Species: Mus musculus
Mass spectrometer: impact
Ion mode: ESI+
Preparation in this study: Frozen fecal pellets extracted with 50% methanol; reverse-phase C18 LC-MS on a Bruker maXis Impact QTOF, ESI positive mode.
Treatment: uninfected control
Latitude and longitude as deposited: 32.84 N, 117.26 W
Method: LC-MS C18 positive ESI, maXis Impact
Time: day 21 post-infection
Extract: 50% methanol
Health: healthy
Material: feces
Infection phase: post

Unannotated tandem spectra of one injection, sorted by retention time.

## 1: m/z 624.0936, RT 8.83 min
115.080, 0.26;
117.096, 0.67;
133.091, 0.31;
157.125, 0.19;
175.136, 0.32;
177.115, 0.18;
233.179, 0.25;
313.200, 0.28;
389.254, 0.73;
437.238, 0.23;
447.295, 0.55;
462.285, 0.20;
505.338, 0.48;
553.318, 0.21;
563.379, 0.32;
611.364, 0.29;
621.418, 0.23;
622.030, 1.00

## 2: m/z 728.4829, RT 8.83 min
117.096, 0.06;
157.109, 0.02;
157.126, 0.02;
175.137, 0.05;
186.125, 0.02;
233.179, 0.02;
389.219, 0.02;
389.254, 0.04;
447.264, 0.02;
447.292, 0.03;
505.303, 0.03;
505.335, 0.03;
563.344, 0.03;
621.387, 0.02;
679.423, 0.02;
699.482, 0.02;
703.791, 0.02;
728.482, 1.00

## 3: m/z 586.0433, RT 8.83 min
103.043, 0.04;
117.096, 0.10;
175.138, 0.08;
299.141, 0.11;
313.203, 0.06;
319.140, 0.05;
331.212, 0.05;
371.243, 0.06;
377.180, 0.06;
389.254, 0.12;
432.259, 0.05;
435.218, 0.04;
447.294, 0.10;
493.267, 0.05;
505.337, 0.08;
563.378, 0.08;
582.871, 0.10;
586.045, 1.00

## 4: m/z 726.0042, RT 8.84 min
99.086, 0.35;
115.081, 0.33;
117.060, 0.35;
117.096, 1.00;
157.128, 0.44;
175.139, 0.74;
186.128, 0.37;
233.177, 0.43;
389.221, 0.40;
389.249, 0.50;
447.256, 0.47;
447.297, 0.48;
505.312, 0.37;
563.341, 0.48;
621.384, 0.46;
699.482, 0.37;
723.130, 0.41;
723.465, 0.29

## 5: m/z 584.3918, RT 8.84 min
117.096, 0.51;
175.137, 0.28;
299.142, 0.52;
313.200, 0.20;
331.208, 0.19;
371.241, 0.17;
377.178, 0.20;
389.252, 0.47;
390.253, 0.17;
447.294, 0.35;
461.276, 0.20;
505.335, 0.27;
551.304, 0.21;
581.384, 0.94;
581.720, 0.92;
582.052, 0.52;
582.370, 1.00;
582.868, 0.43

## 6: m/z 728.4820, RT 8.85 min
117.060, 0.02;
117.096, 0.06;
157.109, 0.02;
157.127, 0.02;
175.138, 0.04;
186.126, 0.02;
233.178, 0.04;
313.201, 0.02;
389.220, 0.03;
389.255, 0.04;
447.254, 0.03;
447.294, 0.04;
505.299, 0.03;
563.340, 0.03;
621.390, 0.03;
679.426, 0.03;
699.478, 0.03;
728.481, 1.00

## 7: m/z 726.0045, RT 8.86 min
115.081, 0.36;
117.060, 0.30;
117.096, 1.00;
157.111, 0.34;
157.124, 0.36;
175.137, 0.76;
186.125, 0.31;
233.179, 0.41;
389.217, 0.34;
389.256, 0.57;
447.258, 0.41;
447.294, 0.46;
505.337, 0.36;
563.340, 0.49;
621.385, 0.40;
679.431, 0.34;
699.980, 0.37;
722.493, 0.62

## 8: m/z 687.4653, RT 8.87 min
89.065, 0.37;
99.086, 0.42;
115.081, 0.44;
117.095, 1.00;
133.090, 0.84;
144.081, 0.37;
157.127, 0.27;
166.093, 0.26;
175.136, 0.53;
177.117, 0.32;
233.176, 0.28;
389.244, 0.27;
447.293, 0.26;
563.372, 0.36;
623.398, 0.27;
629.421, 0.44;
629.762, 0.29;
684.432, 0.37

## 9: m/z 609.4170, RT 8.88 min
87.050, 0.50;
115.081, 0.30;
117.096, 1.00;
133.091, 0.32;
175.137, 0.39;
233.179, 0.39;
313.203, 0.32;
331.214, 0.32;
389.253, 0.81;
393.212, 0.44;
440.270, 0.27;
447.295, 0.87;
469.288, 0.31;
505.337, 0.70;
509.296, 0.26;
563.373, 0.43;
567.343, 0.40;
606.057, 0.37

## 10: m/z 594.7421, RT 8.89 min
87.050, 0.27;
117.096, 1.00;
133.089, 0.28;
175.136, 0.44;
177.116, 0.30;
233.180, 0.25;
313.201, 0.53;
331.209, 0.29;
349.185, 0.32;
371.242, 0.33;
389.251, 0.70;
407.226, 0.34;
445.281, 0.24;
447.294, 0.67;
465.269, 0.28;
505.334, 0.83;
563.375, 0.57;
581.354, 0.34

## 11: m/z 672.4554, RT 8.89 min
87.050, 0.07;
89.065, 0.05;
99.085, 0.07;
115.080, 0.05;
117.094, 0.10;
133.090, 0.10;
157.127, 0.04;
175.136, 0.09;
177.118, 0.05;
233.180, 0.06;
447.294, 0.06;
614.744, 0.06;
615.077, 0.06;
669.450, 0.26;
669.770, 0.07;
669.953, 0.22;
670.105, 0.05;
670.456, 1.00

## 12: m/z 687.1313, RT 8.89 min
87.051, 0.27;
89.065, 0.31;
99.086, 0.30;
115.081, 0.32;
117.095, 0.94;
133.090, 0.48;
157.126, 0.43;
166.096, 0.28;
175.137, 1.00;
177.117, 0.45;
233.178, 0.36;
447.292, 0.42;
505.335, 0.41;
563.375, 0.31;
629.421, 0.49;
629.755, 0.63;
681.442, 0.31;
684.112, 0.27

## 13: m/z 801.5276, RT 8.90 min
99.085, 0.02;
117.096, 0.06;
157.108, 0.03;
157.126, 0.02;
175.136, 0.05;
186.129, 0.04;
233.178, 0.03;
389.255, 0.04;
447.295, 0.03;
477.266, 0.03;
505.336, 0.03;
535.310, 0.03;
593.357, 0.02;
651.393, 0.03;
709.434, 0.04;
710.437, 0.02;
767.476, 0.04;
801.528, 1.00

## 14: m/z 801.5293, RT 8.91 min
115.081, 0.02;
117.096, 0.06;
157.107, 0.03;
157.127, 0.02;
175.137, 0.04;
186.128, 0.04;
389.250, 0.03;
419.227, 0.02;
447.293, 0.04;
477.268, 0.03;
505.336, 0.03;
535.307, 0.02;
563.378, 0.02;
593.351, 0.02;
651.395, 0.02;
709.440, 0.03;
767.474, 0.04;
801.530, 1.00

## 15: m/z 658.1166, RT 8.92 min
99.086, 0.44;
115.080, 0.32;
117.096, 1.00;
133.089, 0.44;
157.126, 0.29;
175.138, 0.68;
177.118, 0.33;
233.177, 0.38;
331.209, 0.27;
389.252, 0.50;
447.292, 0.46;
505.331, 0.45;
563.372, 0.34;
600.406, 0.34;
654.763, 0.39;
655.087, 0.32;
655.430, 0.45;
656.430, 0.24

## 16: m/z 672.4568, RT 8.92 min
99.086, 0.09;
115.079, 0.09;
117.095, 0.22;
133.090, 0.15;
157.128, 0.11;
175.137, 0.16;
233.178, 0.10;
331.212, 0.07;
389.254, 0.10;
447.294, 0.12;
505.339, 0.10;
563.378, 0.08;
614.747, 0.08;
669.097, 0.07;
669.445, 0.38;
669.766, 0.08;
669.957, 0.22;
670.457, 1.00

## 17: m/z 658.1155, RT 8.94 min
87.050, 0.42;
89.065, 0.40;
99.086, 0.40;
115.080, 0.57;
117.096, 1.00;
133.091, 0.60;
157.127, 0.51;
175.137, 0.84;
177.118, 0.59;
233.177, 0.57;
389.250, 0.66;
433.277, 0.42;
447.290, 0.61;
505.336, 0.73;
563.377, 0.44;
654.755, 0.47;
655.090, 0.47;
655.422, 0.45

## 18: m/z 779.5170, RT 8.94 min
99.085, 0.02;
103.043, 0.03;
117.096, 0.06;
157.106, 0.03;
157.126, 0.03;
175.137, 0.05;
186.128, 0.04;
233.178, 0.03;
375.202, 0.02;
389.254, 0.04;
433.240, 0.03;
447.292, 0.04;
491.288, 0.02;
505.338, 0.04;
549.324, 0.02;
665.411, 0.03;
723.454, 0.03;
779.515, 1.00

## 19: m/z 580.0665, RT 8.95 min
99.086, 0.21;
117.096, 0.59;
133.092, 0.25;
157.127, 0.25;
233.176, 0.21;
299.143, 1.00;
305.161, 0.19;
313.197, 0.27;
331.212, 0.21;
371.239, 0.26;
389.253, 0.52;
396.245, 0.24;
447.297, 0.56;
505.336, 0.39;
563.379, 0.39;
576.702, 0.20;
577.045, 0.40;
577.373, 0.22

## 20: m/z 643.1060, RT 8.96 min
87.050, 0.38;
89.065, 0.26;
99.085, 0.23;
115.081, 0.25;
117.096, 1.00;
133.091, 0.39;
157.127, 0.28;
175.137, 0.46;
177.117, 0.30;
233.181, 0.22;
313.201, 0.23;
389.253, 0.34;
447.293, 0.44;
505.337, 0.47;
563.383, 0.25;
640.082, 0.32;
640.414, 0.43;
640.746, 0.23

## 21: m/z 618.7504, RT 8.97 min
115.081, 0.21;
117.096, 0.69;
157.127, 0.19;
175.139, 0.32;
233.179, 0.23;
313.198, 0.22;
363.165, 0.22;
389.251, 0.56;
421.205, 0.18;
425.254, 0.20;
447.297, 0.58;
454.267, 0.18;
505.336, 0.34;
563.377, 0.31;
595.327, 0.21;
615.406, 0.98;
615.743, 1.00;
616.074, 0.62

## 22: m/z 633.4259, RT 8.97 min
87.050, 0.06;
117.096, 0.12;
133.090, 0.05;
175.138, 0.08;
313.202, 0.04;
331.210, 0.04;
371.247, 0.04;
389.250, 0.11;
407.191, 0.04;
447.292, 0.11;
505.321, 0.07;
563.374, 0.04;
621.413, 0.04;
630.082, 0.77;
630.417, 1.00;
630.750, 0.59;
631.085, 0.32;
631.418, 0.13

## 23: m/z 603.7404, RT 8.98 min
87.050, 0.48;
115.081, 0.37;
117.096, 1.00;
157.127, 0.32;
175.137, 0.43;
233.181, 0.41;
313.201, 0.40;
319.141, 0.54;
331.213, 0.32;
371.238, 0.40;
389.256, 0.70;
447.295, 0.85;
493.263, 0.33;
505.342, 0.88;
519.312, 0.29;
563.381, 0.38;
600.728, 0.86;
601.062, 0.53

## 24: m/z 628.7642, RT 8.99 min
87.049, 0.47;
89.065, 0.52;
99.086, 0.52;
115.081, 0.48;
117.096, 1.00;
133.089, 0.60;
157.127, 0.54;
175.137, 0.85;
177.117, 0.41;
313.201, 0.42;
389.252, 0.99;
393.211, 0.47;
447.293, 0.78;
505.336, 0.74;
563.373, 0.44;
625.395, 0.63;
625.743, 0.50;
626.076, 0.52

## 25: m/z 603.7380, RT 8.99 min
87.049, 0.44;
117.096, 0.92;
157.128, 0.26;
175.137, 0.46;
233.178, 0.28;
313.201, 0.26;
319.138, 0.37;
331.211, 0.37;
377.180, 0.31;
389.251, 0.79;
403.230, 0.27;
447.293, 0.82;
448.301, 0.30;
490.296, 0.27;
505.336, 0.44;
600.729, 0.95;
601.063, 1.00;
601.399, 0.79

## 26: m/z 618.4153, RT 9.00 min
115.081, 0.09;
117.096, 0.19;
133.091, 0.11;
175.137, 0.09;
233.178, 0.08;
313.201, 0.08;
331.211, 0.09;
389.253, 0.19;
421.207, 0.08;
447.296, 0.22;
505.339, 0.13;
563.376, 0.10;
615.063, 0.10;
615.406, 0.95;
615.742, 1.00;
616.076, 0.66;
616.409, 0.26;
616.744, 0.09

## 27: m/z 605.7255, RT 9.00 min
103.044, 0.04;
117.095, 0.10;
175.137, 0.09;
186.130, 0.04;
233.180, 0.05;
313.201, 0.05;
319.139, 0.04;
331.212, 0.05;
371.241, 0.04;
377.177, 0.04;
389.255, 0.13;
447.295, 0.12;
461.278, 0.05;
505.334, 0.08;
551.308, 0.04;
563.381, 0.05;
603.409, 0.04;
605.727, 1.00

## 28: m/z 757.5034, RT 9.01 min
115.079, 0.02;
117.059, 0.03;
117.096, 0.07;
157.128, 0.03;
175.138, 0.05;
186.130, 0.04;
233.178, 0.03;
313.205, 0.02;
389.253, 0.05;
447.258, 0.02;
447.292, 0.04;
505.302, 0.03;
505.336, 0.04;
563.341, 0.03;
621.383, 0.04;
679.429, 0.03;
737.473, 0.03;
757.504, 1.00

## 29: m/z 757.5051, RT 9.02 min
117.060, 0.03;
117.097, 0.07;
175.137, 0.06;
186.128, 0.03;
233.177, 0.02;
331.211, 0.03;
389.219, 0.02;
389.253, 0.04;
447.256, 0.03;
447.295, 0.05;
505.298, 0.03;
505.335, 0.03;
563.338, 0.03;
563.377, 0.04;
621.398, 0.03;
679.430, 0.03;
737.473, 0.03;
757.503, 1.00

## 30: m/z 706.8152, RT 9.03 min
87.052, 0.33;
89.065, 0.32;
99.086, 0.42;
115.080, 0.34;
117.095, 1.00;
133.091, 0.84;
157.127, 0.55;
175.138, 0.78;
177.115, 0.61;
233.177, 0.37;
447.291, 0.34;
505.331, 0.29;
637.419, 0.33;
649.111, 0.32;
670.462, 0.41;
670.961, 0.42;
703.455, 0.29;
703.791, 0.37

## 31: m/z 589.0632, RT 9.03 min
117.096, 0.86;
157.108, 0.37;
175.137, 0.43;
233.178, 0.35;
299.143, 0.68;
300.149, 0.44;
301.159, 0.35;
313.206, 0.33;
331.210, 0.48;
333.155, 0.33;
371.240, 0.29;
389.251, 0.72;
447.290, 0.82;
505.338, 0.43;
563.374, 0.43;
586.058, 0.64;
586.390, 1.00;
586.719, 0.33

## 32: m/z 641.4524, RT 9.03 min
89.066, 0.10;
117.096, 0.30;
144.082, 0.10;
175.136, 0.14;
233.180, 0.10;
313.203, 0.10;
331.212, 0.10;
389.250, 0.17;
437.238, 0.12;
447.292, 0.18;
505.337, 0.18;
563.377, 0.12;
615.739, 0.10;
638.381, 0.12;
638.716, 0.14;
639.414, 0.91;
639.664, 0.11;
639.749, 1.00

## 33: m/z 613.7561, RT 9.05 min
99.086, 0.33;
117.096, 0.74;
133.091, 0.50;
175.136, 0.57;
313.203, 0.39;
331.214, 0.35;
349.186, 0.44;
355.073, 0.36;
389.252, 0.73;
407.228, 0.36;
418.255, 0.29;
447.293, 1.00;
505.333, 0.58;
563.379, 0.53;
610.391, 0.30;
610.726, 0.51;
611.391, 0.65;
611.895, 0.53

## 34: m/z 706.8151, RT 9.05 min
87.050, 0.43;
89.066, 0.45;
99.086, 0.57;
115.081, 0.44;
117.096, 1.00;
133.091, 0.93;
157.126, 0.47;
166.094, 0.35;
175.138, 0.95;
177.118, 0.42;
188.108, 0.34;
233.179, 0.45;
389.246, 0.40;
393.213, 0.35;
447.292, 0.40;
505.336, 0.42;
648.771, 0.48;
649.099, 0.68

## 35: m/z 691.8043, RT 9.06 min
99.086, 0.37;
115.080, 0.49;
117.096, 1.00;
133.090, 0.82;
157.127, 0.41;
175.137, 0.71;
177.117, 0.36;
233.179, 0.34;
389.251, 0.49;
447.294, 0.40;
505.335, 0.42;
563.380, 0.29;
634.428, 0.36;
679.465, 0.28;
688.446, 0.30;
688.786, 0.42;
689.120, 0.32;
689.453, 0.35

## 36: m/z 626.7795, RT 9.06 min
117.096, 0.34;
133.091, 0.20;
175.139, 0.30;
223.068, 0.36;
225.047, 0.16;
233.180, 0.20;
285.013, 0.21;
299.063, 0.32;
355.072, 0.71;
356.073, 0.22;
359.032, 0.18;
389.253, 0.36;
393.212, 0.20;
447.291, 0.32;
505.335, 0.31;
563.378, 0.19;
624.740, 1.00;
625.073, 0.95

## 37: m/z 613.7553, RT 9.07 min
117.096, 1.00;
175.138, 0.56;
331.207, 0.57;
349.186, 0.60;
389.253, 0.93;
407.229, 0.48;
418.255, 0.39;
447.293, 1.00;
465.272, 0.40;
476.299, 0.39;
505.337, 0.92;
506.340, 0.39;
563.375, 0.55;
581.353, 0.49;
610.398, 0.69;
610.731, 0.57;
611.389, 0.98;
611.894, 0.39

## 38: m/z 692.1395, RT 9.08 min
87.049, 0.24;
89.066, 0.43;
115.080, 0.47;
117.096, 1.00;
133.091, 0.60;
144.082, 0.24;
157.127, 0.28;
175.138, 0.75;
177.117, 0.47;
233.177, 0.24;
389.253, 0.36;
447.294, 0.39;
505.337, 0.40;
579.371, 0.27;
634.430, 0.26;
688.784, 0.47;
689.119, 0.26;
689.448, 0.27

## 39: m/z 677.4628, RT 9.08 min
87.051, 0.39;
89.066, 0.60;
99.085, 0.37;
115.080, 0.40;
117.096, 1.00;
133.091, 0.79;
144.082, 0.36;
157.127, 0.61;
175.137, 0.54;
177.116, 0.41;
233.178, 0.35;
391.230, 0.32;
447.295, 0.42;
507.320, 0.30;
521.325, 0.31;
674.107, 0.58;
674.440, 0.64;
674.773, 0.39

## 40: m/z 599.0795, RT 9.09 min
117.096, 1.00;
133.091, 0.37;
175.136, 0.57;
233.179, 0.34;
305.158, 0.29;
313.201, 0.37;
331.210, 0.25;
363.200, 0.26;
389.251, 0.89;
425.267, 0.33;
447.294, 0.74;
505.336, 0.70;
563.373, 0.34;
595.362, 0.35;
595.637, 0.27;
595.725, 0.34;
595.888, 0.31;
596.384, 0.28

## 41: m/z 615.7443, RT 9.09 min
115.082, 0.05;
117.096, 0.15;
157.109, 0.05;
175.137, 0.09;
233.179, 0.05;
313.202, 0.05;
331.209, 0.05;
349.185, 0.06;
389.252, 0.14;
407.227, 0.05;
447.289, 0.20;
448.296, 0.05;
476.298, 0.04;
505.334, 0.14;
563.370, 0.06;
564.378, 0.04;
581.346, 0.04;
615.742, 1.00

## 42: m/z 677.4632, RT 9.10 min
87.050, 0.38;
89.065, 0.59;
99.086, 0.46;
115.080, 0.41;
117.096, 1.00;
133.091, 0.82;
144.082, 0.38;
157.126, 0.35;
175.136, 0.58;
177.118, 0.59;
233.180, 0.39;
389.249, 0.33;
447.292, 0.43;
477.304, 0.31;
505.337, 0.39;
563.374, 0.31;
674.108, 0.30;
674.439, 0.37

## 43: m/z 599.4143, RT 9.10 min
117.096, 0.76;
133.091, 0.34;
175.136, 0.40;
233.178, 0.33;
331.211, 0.30;
363.200, 0.25;
371.242, 0.25;
389.254, 0.69;
390.255, 0.29;
396.246, 0.29;
447.295, 1.00;
479.286, 0.25;
505.336, 0.67;
537.325, 0.23;
563.381, 0.31;
595.363, 0.41;
596.053, 0.30;
596.383, 0.36

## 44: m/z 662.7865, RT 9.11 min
87.050, 0.38;
89.065, 0.37;
99.086, 0.66;
115.081, 0.50;
117.096, 1.00;
133.091, 0.77;
157.126, 0.41;
175.136, 0.57;
177.117, 0.68;
233.179, 0.40;
389.249, 0.42;
419.259, 0.38;
447.295, 0.67;
449.273, 0.35;
505.332, 0.44;
659.434, 0.62;
659.767, 1.00;
660.102, 0.53

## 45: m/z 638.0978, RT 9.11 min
87.050, 0.89;
103.044, 0.39;
115.080, 0.38;
117.096, 1.00;
157.109, 0.33;
175.137, 0.62;
233.178, 0.39;
313.201, 0.37;
389.251, 0.65;
447.293, 0.68;
505.333, 0.42;
563.378, 0.39;
615.738, 0.32;
621.417, 0.34;
634.745, 0.69;
635.083, 0.69;
635.152, 0.31;
635.418, 0.33

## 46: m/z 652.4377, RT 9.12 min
87.050, 0.07;
117.096, 0.25;
133.090, 0.10;
175.137, 0.19;
233.179, 0.09;
313.202, 0.08;
389.250, 0.13;
407.189, 0.08;
447.294, 0.16;
505.336, 0.11;
563.375, 0.09;
639.359, 0.09;
649.076, 0.12;
649.428, 1.00;
649.765, 0.93;
650.096, 0.73;
650.428, 0.27;
650.764, 0.13

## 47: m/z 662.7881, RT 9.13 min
87.049, 0.27;
89.066, 0.34;
99.086, 0.30;
115.080, 0.26;
117.096, 1.00;
133.091, 0.54;
157.127, 0.28;
175.137, 0.52;
177.117, 0.45;
233.177, 0.25;
389.252, 0.36;
447.288, 0.34;
505.333, 0.26;
563.381, 0.29;
621.415, 0.26;
659.430, 0.32;
659.766, 0.40;
660.094, 0.24

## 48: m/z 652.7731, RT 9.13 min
99.085, 0.06;
115.080, 0.05;
117.096, 0.14;
133.091, 0.05;
175.138, 0.10;
177.116, 0.06;
233.177, 0.05;
389.254, 0.08;
407.195, 0.05;
447.263, 0.05;
447.295, 0.10;
505.333, 0.07;
563.376, 0.09;
649.428, 0.75;
649.762, 1.00;
650.098, 0.53;
650.433, 0.30;
650.762, 0.12

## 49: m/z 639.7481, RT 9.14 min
87.050, 0.07;
103.044, 0.06;
117.096, 0.12;
133.091, 0.07;
157.126, 0.06;
175.138, 0.10;
177.117, 0.06;
233.178, 0.07;
313.201, 0.05;
331.210, 0.05;
363.165, 0.06;
389.254, 0.14;
447.296, 0.13;
505.336, 0.10;
563.375, 0.09;
595.328, 0.05;
621.420, 0.05;
639.750, 1.00

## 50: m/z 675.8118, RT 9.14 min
99.087, 0.34;
115.080, 0.39;
117.096, 1.00;
133.090, 0.67;
157.127, 0.37;
175.137, 0.68;
177.117, 0.35;
233.178, 0.41;
389.253, 0.67;
447.296, 0.68;
505.334, 0.70;
563.375, 0.45;
597.343, 0.29;
621.421, 0.29;
655.392, 0.41;
673.435, 0.66;
673.770, 0.72;
674.103, 0.66

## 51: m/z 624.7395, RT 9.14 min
99.086, 0.05;
103.045, 0.06;
115.080, 0.05;
117.096, 0.15;
175.137, 0.07;
233.178, 0.07;
313.204, 0.05;
331.214, 0.07;
377.180, 0.06;
389.252, 0.11;
403.236, 0.05;
447.292, 0.12;
461.278, 0.07;
505.337, 0.13;
563.375, 0.07;
621.421, 0.06;
622.031, 0.16;
624.738, 1.00

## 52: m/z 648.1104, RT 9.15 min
87.050, 0.27;
89.065, 0.34;
99.086, 0.47;
115.081, 0.43;
117.096, 1.00;
133.090, 0.38;
175.137, 0.58;
177.117, 0.29;
313.202, 0.26;
371.244, 0.30;
389.252, 0.56;
447.291, 0.70;
505.331, 0.31;
563.379, 0.38;
593.385, 0.26;
644.759, 0.33;
645.089, 0.45;
645.428, 0.32

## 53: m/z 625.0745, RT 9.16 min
87.050, 0.05;
115.080, 0.04;
117.095, 0.13;
175.136, 0.11;
233.179, 0.05;
313.201, 0.07;
319.141, 0.04;
331.211, 0.07;
389.253, 0.12;
432.258, 0.06;
435.223, 0.05;
447.293, 0.13;
505.334, 0.10;
563.383, 0.06;
609.340, 0.04;
621.419, 0.07;
622.030, 0.13;
625.073, 1.00

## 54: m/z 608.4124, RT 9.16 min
87.049, 0.23;
99.087, 0.29;
103.044, 0.25;
117.096, 1.00;
133.091, 0.23;
157.127, 0.30;
175.137, 0.50;
233.177, 0.25;
313.200, 0.27;
333.160, 0.25;
389.255, 0.51;
447.298, 0.50;
448.300, 0.25;
505.336, 0.68;
563.380, 0.33;
605.392, 0.46;
605.730, 0.44;
606.396, 0.24

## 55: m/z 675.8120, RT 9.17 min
87.050, 0.11;
89.066, 0.11;
115.081, 0.10;
117.097, 0.31;
133.090, 0.16;
175.137, 0.18;
233.180, 0.11;
371.242, 0.10;
389.252, 0.24;
447.293, 0.26;
481.261, 0.12;
505.335, 0.28;
563.380, 0.18;
621.419, 0.17;
655.389, 0.11;
673.438, 0.97;
673.771, 1.00;
674.106, 0.73

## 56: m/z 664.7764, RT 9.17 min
99.085, 0.08;
117.095, 0.19;
133.091, 0.09;
157.108, 0.07;
157.127, 0.08;
175.136, 0.12;
313.203, 0.07;
331.210, 0.07;
389.251, 0.14;
433.263, 0.08;
447.294, 0.21;
491.307, 0.07;
505.337, 0.14;
520.321, 0.07;
563.378, 0.15;
611.365, 0.07;
621.418, 0.11;
664.775, 1.00

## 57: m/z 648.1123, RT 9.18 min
87.050, 0.38;
89.065, 0.40;
99.086, 0.38;
117.096, 1.00;
133.090, 0.50;
175.137, 0.77;
177.117, 0.37;
233.178, 0.47;
331.210, 0.40;
389.253, 0.60;
393.212, 0.36;
447.294, 0.73;
505.334, 0.65;
563.376, 0.57;
621.420, 0.54;
625.378, 0.35;
644.756, 0.38;
645.089, 0.55

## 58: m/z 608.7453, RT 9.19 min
87.049, 0.34;
103.043, 0.34;
117.094, 0.80;
157.125, 0.38;
175.137, 0.69;
331.211, 0.47;
333.157, 0.53;
389.251, 1.00;
391.197, 0.37;
447.294, 0.83;
449.239, 0.40;
505.331, 0.53;
563.375, 0.56;
565.322, 0.39;
605.403, 0.42;
605.740, 0.44;
606.072, 0.49;
606.397, 0.35

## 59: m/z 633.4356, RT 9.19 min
87.050, 0.34;
89.065, 0.31;
99.086, 0.36;
117.096, 1.00;
133.090, 0.48;
157.124, 0.31;
175.137, 0.55;
177.116, 0.33;
233.179, 0.29;
389.254, 0.50;
447.294, 0.63;
505.331, 0.38;
563.377, 0.30;
621.412, 0.36;
630.074, 0.35;
630.414, 0.53;
630.748, 0.31;
631.910, 0.43

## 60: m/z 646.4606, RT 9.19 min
117.096, 1.00;
133.090, 0.34;
175.137, 0.69;
313.200, 0.32;
331.213, 0.33;
389.252, 0.81;
393.211, 0.50;
447.294, 0.77;
505.335, 0.82;
563.377, 0.46;
567.335, 0.34;
621.419, 0.43;
625.378, 0.43;
643.167, 0.34;
643.390, 0.35;
644.082, 0.81;
644.417, 0.78;
644.754, 0.54

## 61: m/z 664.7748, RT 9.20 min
99.087, 0.11;
117.095, 0.24;
133.091, 0.08;
157.126, 0.09;
175.138, 0.15;
313.200, 0.09;
389.252, 0.17;
437.236, 0.08;
447.294, 0.27;
448.298, 0.08;
462.281, 0.10;
491.303, 0.09;
505.335, 0.22;
549.348, 0.09;
563.375, 0.18;
611.361, 0.08;
621.420, 0.15;
664.773, 1.00

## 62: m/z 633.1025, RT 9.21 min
87.050, 0.32;
99.085, 0.34;
117.096, 1.00;
133.091, 0.58;
157.127, 0.33;
175.137, 0.60;
233.178, 0.28;
313.203, 0.36;
331.207, 0.26;
349.185, 0.31;
389.249, 0.62;
447.292, 0.73;
505.335, 0.43;
523.309, 0.24;
563.372, 0.49;
581.354, 0.29;
621.417, 0.34;
630.079, 0.32

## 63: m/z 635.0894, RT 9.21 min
87.050, 0.04;
99.086, 0.04;
117.096, 0.11;
133.090, 0.06;
175.137, 0.08;
177.116, 0.04;
233.178, 0.05;
313.201, 0.05;
389.249, 0.10;
447.293, 0.11;
448.289, 0.04;
505.335, 0.11;
563.375, 0.08;
621.418, 0.08;
632.159, 0.08;
632.407, 0.08;
632.659, 0.04;
635.088, 1.00

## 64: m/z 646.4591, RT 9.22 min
117.096, 0.58;
133.090, 0.18;
157.125, 0.19;
175.137, 0.37;
233.178, 0.19;
371.240, 0.21;
389.253, 0.54;
393.211, 0.23;
447.293, 0.48;
505.334, 0.30;
509.292, 0.18;
563.376, 0.37;
621.418, 0.25;
625.376, 0.25;
643.400, 0.20;
644.085, 0.85;
644.420, 1.00;
644.755, 0.72

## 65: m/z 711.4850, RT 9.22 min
87.050, 0.53;
89.066, 0.28;
99.086, 0.46;
115.080, 0.58;
117.096, 1.00;
133.091, 0.79;
157.126, 0.42;
175.137, 0.86;
177.116, 0.38;
233.178, 0.27;
393.212, 0.27;
579.363, 0.29;
653.414, 0.25;
653.776, 0.28;
695.453, 0.26;
708.128, 0.43;
708.462, 0.60;
709.465, 0.33

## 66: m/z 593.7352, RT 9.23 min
103.044, 0.46;
115.079, 0.35;
117.094, 0.58;
175.137, 0.49;
313.204, 0.59;
331.210, 0.50;
371.244, 0.40;
389.254, 0.87;
405.215, 0.34;
447.290, 1.00;
475.286, 0.40;
504.314, 0.44;
505.332, 0.56;
521.297, 0.34;
563.375, 0.33;
590.727, 0.45;
591.062, 0.80;
591.374, 0.50

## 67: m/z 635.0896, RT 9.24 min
117.096, 0.14;
133.090, 0.06;
175.137, 0.09;
313.202, 0.04;
331.208, 0.07;
349.186, 0.05;
371.246, 0.04;
389.251, 0.12;
407.226, 0.05;
418.255, 0.04;
447.291, 0.15;
448.295, 0.05;
505.334, 0.13;
563.376, 0.09;
581.350, 0.05;
621.417, 0.09;
632.408, 0.04;
635.089, 1.00

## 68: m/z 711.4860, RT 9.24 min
87.050, 0.39;
89.066, 0.39;
99.086, 0.41;
115.081, 0.34;
117.096, 1.00;
133.090, 0.59;
144.082, 0.28;
157.127, 0.40;
175.137, 0.64;
177.117, 0.33;
233.177, 0.26;
391.234, 0.27;
393.214, 0.24;
447.287, 0.29;
623.398, 0.26;
695.461, 0.29;
708.125, 0.30;
708.464, 0.39

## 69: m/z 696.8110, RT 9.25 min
87.050, 0.41;
89.065, 0.38;
99.086, 0.58;
115.080, 0.54;
117.096, 1.00;
133.091, 0.64;
157.128, 0.45;
175.137, 0.77;
177.117, 0.65;
505.329, 0.44;
593.386, 0.33;
637.415, 0.36;
667.425, 0.34;
681.439, 0.35;
693.458, 0.82;
693.790, 0.66;
694.122, 0.41;
694.458, 0.36

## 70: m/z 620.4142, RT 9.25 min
87.049, 0.04;
115.082, 0.05;
117.096, 0.11;
133.090, 0.05;
157.126, 0.04;
175.136, 0.09;
177.117, 0.04;
313.201, 0.05;
363.201, 0.05;
371.247, 0.04;
389.254, 0.11;
396.243, 0.04;
447.294, 0.13;
505.338, 0.08;
512.324, 0.05;
563.380, 0.09;
595.369, 0.04;
620.413, 1.00

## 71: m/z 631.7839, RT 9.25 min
117.096, 0.39;
133.090, 0.17;
175.137, 0.29;
233.180, 0.21;
313.201, 0.21;
331.210, 0.19;
349.186, 0.17;
389.251, 0.45;
407.228, 0.15;
418.257, 0.15;
447.293, 0.53;
505.333, 0.38;
523.312, 0.15;
563.373, 0.30;
621.415, 0.28;
629.411, 0.91;
629.746, 1.00;
630.083, 0.54

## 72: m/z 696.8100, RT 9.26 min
87.050, 0.28;
89.066, 0.42;
99.086, 0.38;
115.080, 0.35;
117.096, 1.00;
133.091, 0.69;
157.126, 0.30;
175.137, 0.58;
177.116, 0.40;
233.177, 0.39;
447.296, 0.42;
505.340, 0.23;
563.378, 0.24;
637.417, 0.26;
653.412, 0.23;
693.459, 0.42;
693.795, 0.41;
694.460, 0.23

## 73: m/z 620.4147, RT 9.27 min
117.095, 0.11;
133.090, 0.06;
175.137, 0.06;
177.117, 0.04;
233.178, 0.04;
305.159, 0.04;
313.200, 0.06;
363.203, 0.04;
389.254, 0.11;
396.245, 0.04;
425.263, 0.03;
447.294, 0.13;
448.299, 0.03;
483.306, 0.04;
505.338, 0.08;
563.379, 0.06;
595.368, 0.05;
620.414, 1.00

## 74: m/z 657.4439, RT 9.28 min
87.049, 0.37;
99.085, 0.40;
103.044, 0.46;
115.082, 0.40;
117.096, 1.00;
157.128, 0.40;
175.138, 0.47;
389.253, 0.90;
447.294, 0.83;
505.336, 0.66;
563.378, 0.47;
621.417, 0.46;
634.760, 0.40;
635.092, 0.48;
653.380, 0.37;
654.090, 0.70;
654.430, 0.76;
654.759, 0.45
